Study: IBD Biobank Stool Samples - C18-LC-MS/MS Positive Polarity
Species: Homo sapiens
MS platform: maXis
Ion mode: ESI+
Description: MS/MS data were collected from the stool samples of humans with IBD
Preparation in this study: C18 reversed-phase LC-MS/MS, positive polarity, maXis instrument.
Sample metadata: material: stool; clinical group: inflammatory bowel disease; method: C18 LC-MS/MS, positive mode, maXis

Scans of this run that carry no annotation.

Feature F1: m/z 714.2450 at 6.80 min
102.0404 62
124.0485 48
131.0354 10
133.0517 100
137.0257 14
144.0396 36
146.0557 26
147.0012 10
155.0582 10
159.0596 11
166.0463 41
168.0639 9
174.0296 12
175.0479 10
177.0666 67
188.0553 27
190.0730 12
201.0529 10
210.0593 22
219.0632 11
221.0801 13
232.0688 10
235.7291 10
254.0746 11
437.1165 10
507.1457 10
613.1890 14
701.2155 13

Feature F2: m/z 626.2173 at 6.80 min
102.0417 52
111.0437 9
113.0293 8
124.0475 55
131.0374 10
133.0517 100
134.0542 11
137.0269 11
137.9942 11
144.0399 36
146.0557 32
155.0572 11
166.0482 36
168.0625 17
174.0285 10
175.0466 8
177.0665 77
188.0559 10
190.0733 11
196.0355 9
199.0733 7
210.0596 13
221.0807 17
375.1004 11
393.1038 11
525.1473 7
622.8702 38
623.8711 14

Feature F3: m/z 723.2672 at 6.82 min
102.0435 36
117.0652 19
124.0509 42
133.0547 100
137.0317 8
138.0036 9
144.0424 28
146.0586 23
155.0630 28
166.0502 24
168.0662 14
175.0476 10
177.0708 58
188.0589 19
190.0506 7
190.0747 14
193.0627 8
199.0795 9
202.0418 7
210.0664 18
212.0863 13
219.0658 9
221.0875 12
232.0754 14
265.1025 13
276.0915 8
437.1323 10
657.2155 11

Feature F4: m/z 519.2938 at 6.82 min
102.0433 10
124.0524 5
128.0757 18
131.0316 6
133.0551 19
137.0275 4
138.0020 4
139.0198 6
142.9061 7
144.0430 6
145.0993 39
146.0577 9
147.0050 4
147.9667 4
152.0223 6
174.0349 4
175.0981 4
177.0700 19
196.0417 6
201.1136 6
215.1327 4
218.0459 5
221.0895 6
275.1339 6
501.2893 49
502.2932 11
503.3008 4
519.2947 100

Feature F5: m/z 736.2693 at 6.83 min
102.0428 44
113.0355 11
115.0484 10
124.0510 49
125.0553 10
133.0542 100
134.0556 17
137.0307 12
144.0431 17
146.0583 50
155.0635 23
166.0510 39
175.0516 9
177.0707 90
188.0594 42
190.0721 13
193.0627 10
199.0795 10
204.0239 10
210.0652 18
221.0840 21
232.0720 20
235.7327 10
240.0529 10
353.1299 10
357.1943 10
405.1294 9
701.2233 10

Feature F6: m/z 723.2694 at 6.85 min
102.0433 73
113.0348 13
117.0662 16
124.0508 67
125.0509 12
133.0542 100
144.0435 23
146.0607 49
152.0223 12
155.0624 23
166.0509 38
168.0669 12
175.0529 11
177.0702 72
178.0750 13
188.0562 15
190.0757 20
193.0699 11
199.0772 19
210.0657 34
221.0893 20
223.0715 12
243.0561 11
262.0636 11
265.1056 11
309.1182 11
357.2079 13
591.1937 12

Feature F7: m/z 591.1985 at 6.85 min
102.0441 36
115.0504 10
120.0527 8
124.0509 34
133.0547 100
137.0309 12
144.0424 15
146.0603 31
155.0618 11
166.0515 14
168.0680 9
175.0517 10
177.0713 39
178.0748 11
180.0602 22
196.0398 8
221.0862 12
277.0331 9
299.0723 11
300.0764 16
301.0824 22
302.0838 11
303.0995 12
343.0873 67
344.0884 17
438.1286 8
466.1214 12
481.1487 8

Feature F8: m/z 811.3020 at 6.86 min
102.0447 38
117.0643 17
124.0520 17
131.0390 14
133.0542 100
144.0419 44
146.0598 44
155.0658 26
157.0519 17
159.0603 13
166.0501 24
168.0707 26
177.0702 46
188.0596 24
200.0655 14
210.0657 28
219.0714 14
221.0855 22
236.0713 13
249.0721 17
250.2354 12
254.0837 14
340.0834 13
385.2169 47
403.2236 12
411.0930 13
419.1352 20
421.0741 14

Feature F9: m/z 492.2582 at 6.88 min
101.0352 14
102.0453 5
109.0750 5
111.0483 6
118.0592 10
119.0587 5
121.0724 5
124.0513 9
133.0548 12
137.0237 7
145.0655 5
159.0795 6
165.0407 7
166.0498 6
174.0302 6
175.0722 6
177.0727 5
191.1385 6
205.0708 7
215.1340 5
233.0152 5
247.1120 5
261.1200 5
357.1960 11
397.1815 15
474.2555 20
475.2461 11
492.2574 100

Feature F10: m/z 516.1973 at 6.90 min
102.0458 8
129.0425 4
131.0563 6
133.0561 7
137.0340 3
142.9098 3
143.0551 5
144.0508 3
146.0670 3
155.0605 3
171.0790 53
172.0829 10
173.0891 3
177.0716 6
189.0851 5
205.0410 2
247.0802 8
262.0996 8
263.1088 3
274.1192 4
286.1089 3
480.1836 100
481.1860 34
482.1905 7
498.1898 44
499.1918 19
500.1932 5
516.1981 41

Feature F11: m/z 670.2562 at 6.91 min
102.0454 53
111.0495 10
115.0495 9
117.0642 10
124.0536 49
131.0399 9
133.0566 100
134.0585 12
137.9994 9
144.0444 36
146.0626 38
153.0555 9
155.0651 17
165.0222 11
166.0513 34
168.0688 28
175.0566 12
177.0725 73
178.0753 9
188.0641 16
195.0638 9
204.0317 10
221.0886 20
232.0758 14
265.1084 12
313.0905 11
381.0958 14
393.1216 18

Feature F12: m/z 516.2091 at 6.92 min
131.0607 8
133.0591 10
142.9110 4
144.0485 3
147.0025 4
155.0654 5
166.0509 4
171.0830 75
172.0861 10
173.0992 4
177.0755 12
189.0886 5
220.0776 4
247.0827 6
248.0890 4
250.1093 5
262.1072 10
263.1137 6
312.1297 4
437.1469 5
480.1946 100
481.1956 43
482.2027 4
498.2010 48
498.2775 4
499.2015 20
500.2094 6
516.2086 46
